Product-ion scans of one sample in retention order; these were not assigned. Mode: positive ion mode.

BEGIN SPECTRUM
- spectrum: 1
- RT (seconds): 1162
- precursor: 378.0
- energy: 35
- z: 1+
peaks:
m/z 310.0: 999
END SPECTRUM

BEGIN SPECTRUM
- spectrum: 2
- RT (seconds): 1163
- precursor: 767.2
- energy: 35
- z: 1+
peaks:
m/z 425.2: 52
m/z 443.2: 51
m/z 587.2: 37
m/z 629.1: 35
m/z 647.2: 81
m/z 677.2: 77
m/z 707.3: 47
m/z 713.2: 57
m/z 731.2: 332
m/z 749.2: 999
END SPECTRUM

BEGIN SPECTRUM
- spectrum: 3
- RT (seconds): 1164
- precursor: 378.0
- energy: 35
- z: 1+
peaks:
m/z 310.0: 999
END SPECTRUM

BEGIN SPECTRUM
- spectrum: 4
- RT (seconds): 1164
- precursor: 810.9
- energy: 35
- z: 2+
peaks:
m/z 666.1: 155
m/z 680.1: 526
m/z 722.7: 150
m/z 736.6: 999
m/z 737.4: 88
m/z 788.1: 162
m/z 793.2: 87
m/z 1065.6: 84
m/z 1164.5: 181
m/z 1165.5: 92
END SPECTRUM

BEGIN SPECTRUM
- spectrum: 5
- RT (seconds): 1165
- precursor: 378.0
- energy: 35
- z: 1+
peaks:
m/z 310.0: 999
END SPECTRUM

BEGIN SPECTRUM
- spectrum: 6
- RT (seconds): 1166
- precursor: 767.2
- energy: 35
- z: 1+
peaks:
m/z 425.2: 53
m/z 443.3: 47
m/z 587.2: 39
m/z 647.2: 77
m/z 659.2: 32
m/z 677.3: 78
m/z 707.3: 45
m/z 713.1: 63
m/z 731.2: 322
m/z 749.2: 999
END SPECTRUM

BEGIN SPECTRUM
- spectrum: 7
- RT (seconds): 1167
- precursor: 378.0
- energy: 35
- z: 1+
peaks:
m/z 310.0: 999
END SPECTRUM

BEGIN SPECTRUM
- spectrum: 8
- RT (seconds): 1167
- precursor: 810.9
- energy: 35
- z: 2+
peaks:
m/z 666.1: 202
m/z 679.8: 466
m/z 680.5: 410
m/z 722.7: 225
m/z 736.4: 999
m/z 737.0: 667
m/z 788.1: 269
m/z 793.6: 136
m/z 1164.5: 265
m/z 1165.6: 152
END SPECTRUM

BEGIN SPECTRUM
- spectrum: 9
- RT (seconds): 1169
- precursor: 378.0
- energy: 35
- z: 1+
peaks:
m/z 310.0: 999
END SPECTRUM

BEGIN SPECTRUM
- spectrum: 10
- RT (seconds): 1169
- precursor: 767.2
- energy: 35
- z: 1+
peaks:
m/z 425.2: 55
m/z 443.2: 47
m/z 587.2: 39
m/z 647.2: 79
m/z 659.2: 33
m/z 677.2: 77
m/z 707.2: 41
m/z 713.2: 54
m/z 731.2: 319
m/z 749.2: 999
END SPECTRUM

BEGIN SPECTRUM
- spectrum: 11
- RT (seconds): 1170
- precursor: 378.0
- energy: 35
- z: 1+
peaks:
m/z 309.9: 999
END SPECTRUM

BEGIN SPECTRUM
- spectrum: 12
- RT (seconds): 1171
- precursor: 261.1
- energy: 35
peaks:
m/z 86.1: 398
m/z 116.2: 703
m/z 148.2: 379
m/z 171.7: 892
m/z 201.1: 999
m/z 215.2: 343
m/z 217.2: 388
m/z 220.1: 637
m/z 232.9: 347
m/z 252.0: 314
END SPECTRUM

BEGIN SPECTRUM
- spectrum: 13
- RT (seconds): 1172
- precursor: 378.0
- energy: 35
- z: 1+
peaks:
m/z 309.9: 999
END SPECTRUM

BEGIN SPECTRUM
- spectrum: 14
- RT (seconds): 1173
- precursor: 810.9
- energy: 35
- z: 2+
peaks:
m/z 666.1: 191
m/z 679.8: 470
m/z 680.5: 448
m/z 722.4: 135
m/z 723.1: 130
m/z 736.4: 999
m/z 737.0: 792
m/z 788.2: 280
m/z 1164.5: 259
m/z 1165.6: 170
END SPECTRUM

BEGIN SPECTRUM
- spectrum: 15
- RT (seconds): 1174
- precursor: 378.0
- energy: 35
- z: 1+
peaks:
m/z 310.0: 999
END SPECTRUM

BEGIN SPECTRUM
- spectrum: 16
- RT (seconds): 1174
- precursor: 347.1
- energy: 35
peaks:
m/z 167.1: 29
m/z 185.1: 214
m/z 203.1: 118
m/z 285.2: 272
m/z 301.1: 999
m/z 329.2: 51
END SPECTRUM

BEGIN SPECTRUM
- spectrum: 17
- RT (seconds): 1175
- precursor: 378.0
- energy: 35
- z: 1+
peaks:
m/z 310.0: 999
END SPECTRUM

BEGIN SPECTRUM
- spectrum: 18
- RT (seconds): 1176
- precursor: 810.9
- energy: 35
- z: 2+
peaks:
m/z 666.1: 255
m/z 679.8: 524
m/z 680.5: 447
m/z 722.4: 140
m/z 736.4: 999
m/z 737.0: 746
m/z 788.1: 285
m/z 1065.5: 125
m/z 1164.5: 296
m/z 1165.6: 148
END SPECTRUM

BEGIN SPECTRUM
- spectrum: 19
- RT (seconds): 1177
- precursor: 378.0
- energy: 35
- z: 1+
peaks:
m/z 310.0: 999
END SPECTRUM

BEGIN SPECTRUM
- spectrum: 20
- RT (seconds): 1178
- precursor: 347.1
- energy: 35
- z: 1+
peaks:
m/z 167.1: 26
m/z 185.1: 201
m/z 203.2: 129
m/z 285.1: 270
m/z 301.1: 999
m/z 329.2: 48
END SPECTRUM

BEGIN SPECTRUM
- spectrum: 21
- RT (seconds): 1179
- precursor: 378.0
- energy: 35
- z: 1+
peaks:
m/z 309.9: 999
END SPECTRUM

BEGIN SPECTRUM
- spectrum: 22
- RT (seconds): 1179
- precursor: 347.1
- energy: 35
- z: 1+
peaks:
m/z 167.1: 29
m/z 185.1: 192
m/z 203.0: 123
m/z 285.1: 267
m/z 301.2: 999
m/z 329.2: 46
END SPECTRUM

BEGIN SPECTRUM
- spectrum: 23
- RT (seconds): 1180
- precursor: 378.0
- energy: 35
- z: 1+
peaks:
m/z 310.0: 999
END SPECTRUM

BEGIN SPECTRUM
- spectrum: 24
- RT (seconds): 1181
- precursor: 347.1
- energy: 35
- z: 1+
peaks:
m/z 167.1: 24
m/z 185.1: 186
m/z 203.1: 128
m/z 285.2: 258
m/z 301.1: 999
m/z 329.1: 48
END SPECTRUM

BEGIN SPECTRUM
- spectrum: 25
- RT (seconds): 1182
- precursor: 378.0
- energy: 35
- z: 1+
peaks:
m/z 310.0: 999
END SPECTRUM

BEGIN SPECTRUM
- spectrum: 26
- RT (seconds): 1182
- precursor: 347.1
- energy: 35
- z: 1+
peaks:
m/z 167.2: 30
m/z 185.1: 202
m/z 203.2: 119
m/z 285.2: 260
m/z 301.2: 999
m/z 329.1: 46
END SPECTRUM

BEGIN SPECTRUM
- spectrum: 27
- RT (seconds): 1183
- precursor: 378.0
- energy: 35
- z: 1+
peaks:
m/z 309.9: 999
END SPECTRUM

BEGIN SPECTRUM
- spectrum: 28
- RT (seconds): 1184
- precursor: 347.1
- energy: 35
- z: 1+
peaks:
m/z 167.1: 34
m/z 185.1: 197
m/z 203.1: 142
m/z 285.1: 271
m/z 301.1: 999
m/z 329.2: 57
END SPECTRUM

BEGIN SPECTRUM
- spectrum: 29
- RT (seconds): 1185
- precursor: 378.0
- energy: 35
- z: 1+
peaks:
m/z 310.0: 999
END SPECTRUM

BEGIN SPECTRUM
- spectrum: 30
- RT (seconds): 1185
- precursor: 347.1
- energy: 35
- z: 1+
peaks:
m/z 167.1: 29
m/z 185.2: 202
m/z 203.2: 137
m/z 285.1: 267
m/z 301.2: 999
m/z 329.2: 55
END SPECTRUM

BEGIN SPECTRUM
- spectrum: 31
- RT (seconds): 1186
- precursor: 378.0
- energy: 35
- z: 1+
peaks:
m/z 310.0: 999
END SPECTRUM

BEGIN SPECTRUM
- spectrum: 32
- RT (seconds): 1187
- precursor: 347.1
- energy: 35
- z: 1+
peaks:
m/z 167.2: 23
m/z 185.2: 209
m/z 203.1: 127
m/z 285.2: 252
m/z 301.2: 999
m/z 329.1: 48
END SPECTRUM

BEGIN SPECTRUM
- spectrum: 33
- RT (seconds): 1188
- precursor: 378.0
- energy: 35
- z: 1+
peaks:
m/z 310.0: 999
END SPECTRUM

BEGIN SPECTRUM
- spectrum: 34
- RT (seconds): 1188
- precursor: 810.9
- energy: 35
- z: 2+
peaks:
m/z 666.1: 131
m/z 680.0: 566
m/z 722.6: 149
m/z 736.6: 999
m/z 737.4: 94
m/z 787.9: 116
m/z 788.5: 102
m/z 793.5: 97
m/z 1164.5: 195
m/z 1165.5: 97
END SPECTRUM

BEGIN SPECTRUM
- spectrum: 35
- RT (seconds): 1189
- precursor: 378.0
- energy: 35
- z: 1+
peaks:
m/z 310.0: 999
END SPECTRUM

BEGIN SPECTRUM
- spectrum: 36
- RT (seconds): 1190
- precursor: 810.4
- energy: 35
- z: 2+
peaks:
m/z 666.1: 132
m/z 679.8: 286
m/z 680.5: 257
m/z 722.6: 147
m/z 736.6: 999
m/z 737.4: 82
m/z 788.1: 206
m/z 1065.5: 80
m/z 1164.5: 171
m/z 1165.6: 90
END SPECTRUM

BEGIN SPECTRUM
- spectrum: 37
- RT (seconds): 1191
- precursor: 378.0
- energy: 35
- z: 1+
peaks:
m/z 310.0: 999
END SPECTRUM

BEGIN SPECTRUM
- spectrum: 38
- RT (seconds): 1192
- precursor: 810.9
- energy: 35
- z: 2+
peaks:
m/z 666.1: 162
m/z 679.9: 357
m/z 680.5: 244
m/z 722.6: 144
m/z 736.6: 999
m/z 737.4: 81
m/z 788.1: 194
m/z 1065.5: 75
m/z 1164.5: 186
m/z 1165.6: 88
END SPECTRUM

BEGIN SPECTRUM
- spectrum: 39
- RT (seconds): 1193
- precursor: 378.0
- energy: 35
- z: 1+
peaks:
m/z 309.9: 999
END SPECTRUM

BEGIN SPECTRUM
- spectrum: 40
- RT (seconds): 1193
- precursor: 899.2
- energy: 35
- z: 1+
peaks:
m/z 287.1: 121
m/z 405.1: 90
m/z 413.1: 163
m/z 423.1: 482
m/z 441.0: 364
m/z 453.1: 106
m/z 573.2: 139
m/z 591.2: 170
m/z 595.1: 247
m/z 608.9: 999
END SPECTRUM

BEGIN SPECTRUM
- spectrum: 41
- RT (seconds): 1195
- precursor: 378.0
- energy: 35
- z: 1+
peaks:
m/z 310.0: 999
END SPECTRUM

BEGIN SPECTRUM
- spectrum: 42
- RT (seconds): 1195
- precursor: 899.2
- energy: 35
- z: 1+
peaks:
m/z 287.2: 125
m/z 405.1: 102
m/z 413.2: 166
m/z 423.1: 458
m/z 441.1: 430
m/z 453.2: 116
m/z 573.2: 126
m/z 591.0: 210
m/z 595.1: 275
m/z 608.9: 999
END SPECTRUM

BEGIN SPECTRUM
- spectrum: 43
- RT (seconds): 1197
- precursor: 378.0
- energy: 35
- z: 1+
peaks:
m/z 310.0: 999
END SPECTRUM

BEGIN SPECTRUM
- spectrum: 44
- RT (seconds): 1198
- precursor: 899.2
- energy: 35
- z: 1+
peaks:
m/z 287.1: 170
m/z 413.2: 220
m/z 423.1: 491
m/z 441.1: 404
m/z 453.2: 168
m/z 590.9: 287
m/z 595.2: 218
m/z 608.3: 369
m/z 609.0: 999
m/z 610.0: 184
END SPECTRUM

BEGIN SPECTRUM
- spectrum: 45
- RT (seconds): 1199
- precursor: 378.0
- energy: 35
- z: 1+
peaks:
m/z 310.0: 999
END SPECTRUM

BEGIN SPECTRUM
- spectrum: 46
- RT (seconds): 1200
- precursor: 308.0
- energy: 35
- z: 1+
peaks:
m/z 175.0: 92
m/z 180.0: 30
m/z 202.0: 282
m/z 208.0: 84
m/z 209.0: 91
m/z 238.0: 34
m/z 244.1: 918
m/z 245.0: 126
m/z 266.0: 508
m/z 280.0: 999
END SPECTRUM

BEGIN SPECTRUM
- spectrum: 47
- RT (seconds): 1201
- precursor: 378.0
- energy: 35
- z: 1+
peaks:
m/z 310.0: 999
END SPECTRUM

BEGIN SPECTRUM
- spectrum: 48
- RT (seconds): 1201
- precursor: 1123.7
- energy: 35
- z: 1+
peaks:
m/z 863.5: 27
m/z 898.6: 18
m/z 948.6: 14
m/z 994.6: 72
m/z 1037.6: 35
m/z 1061.6: 15
m/z 1065.6: 999
m/z 1066.6: 29
m/z 1095.6: 39
m/z 1105.7: 237
END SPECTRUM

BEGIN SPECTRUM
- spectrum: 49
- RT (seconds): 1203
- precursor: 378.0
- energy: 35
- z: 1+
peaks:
m/z 310.0: 999
END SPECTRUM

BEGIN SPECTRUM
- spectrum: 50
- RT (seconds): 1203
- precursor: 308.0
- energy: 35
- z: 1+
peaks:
m/z 175.0: 83
m/z 180.1: 38
m/z 202.1: 278
m/z 208.1: 77
m/z 209.1: 93
m/z 238.1: 27
m/z 244.0: 859
m/z 245.0: 124
m/z 265.9: 524
m/z 280.0: 999
END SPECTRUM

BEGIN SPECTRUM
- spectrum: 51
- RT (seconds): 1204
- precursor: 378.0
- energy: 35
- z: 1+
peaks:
m/z 310.0: 999
END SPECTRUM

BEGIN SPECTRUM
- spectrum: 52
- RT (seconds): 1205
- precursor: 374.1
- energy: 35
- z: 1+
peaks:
m/z 118.9: 17
m/z 147.1: 999
m/z 227.1: 12
m/z 319.3: 12
m/z 330.3: 23
m/z 337.6: 21
m/z 338.3: 56
m/z 339.0: 318
m/z 355.9: 52
m/z 356.7: 238
END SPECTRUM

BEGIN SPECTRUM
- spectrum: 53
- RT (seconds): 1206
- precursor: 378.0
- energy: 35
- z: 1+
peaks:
m/z 310.0: 999
END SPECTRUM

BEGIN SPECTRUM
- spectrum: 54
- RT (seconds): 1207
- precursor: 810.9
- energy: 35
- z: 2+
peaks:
m/z 665.9: 95
m/z 679.8: 274
m/z 680.5: 291
m/z 722.6: 137
m/z 736.6: 999
m/z 787.9: 94
m/z 788.5: 86
m/z 1065.5: 88
m/z 1164.5: 164
m/z 1165.6: 99
END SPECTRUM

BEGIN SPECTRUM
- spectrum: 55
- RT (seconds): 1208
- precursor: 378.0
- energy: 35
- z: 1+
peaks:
m/z 309.9: 999
END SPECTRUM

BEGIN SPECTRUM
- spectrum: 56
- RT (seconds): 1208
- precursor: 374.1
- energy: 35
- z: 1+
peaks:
m/z 119.1: 37
m/z 147.1: 999
m/z 253.2: 50
m/z 328.2: 38
m/z 329.1: 45
m/z 330.3: 93
m/z 338.7: 285
m/z 346.1: 37
m/z 356.0: 96
m/z 356.7: 175
END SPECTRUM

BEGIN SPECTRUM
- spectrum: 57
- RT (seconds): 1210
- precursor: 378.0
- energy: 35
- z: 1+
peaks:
m/z 310.0: 999
END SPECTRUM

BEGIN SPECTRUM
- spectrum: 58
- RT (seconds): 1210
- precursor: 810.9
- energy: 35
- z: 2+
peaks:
m/z 666.1: 131
m/z 679.8: 277
m/z 680.5: 235
m/z 722.6: 127
m/z 736.6: 999
m/z 788.2: 195
m/z 793.2: 74
m/z 1065.5: 75
m/z 1164.5: 166
m/z 1165.6: 80
END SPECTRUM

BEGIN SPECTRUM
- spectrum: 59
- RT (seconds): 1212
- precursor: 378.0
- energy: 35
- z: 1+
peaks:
m/z 310.0: 999
END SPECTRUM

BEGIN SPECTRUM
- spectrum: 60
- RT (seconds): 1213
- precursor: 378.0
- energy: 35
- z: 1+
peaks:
m/z 310.0: 999
END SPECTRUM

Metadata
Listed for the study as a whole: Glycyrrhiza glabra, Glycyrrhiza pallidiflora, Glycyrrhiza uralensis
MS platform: LTQ-FT (Thermo Fisher Scientific)
Run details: organism: Glycyrrhiza uralensis; isolate: KDRI2022_SE34_GU0001; tissue: leaf
Study: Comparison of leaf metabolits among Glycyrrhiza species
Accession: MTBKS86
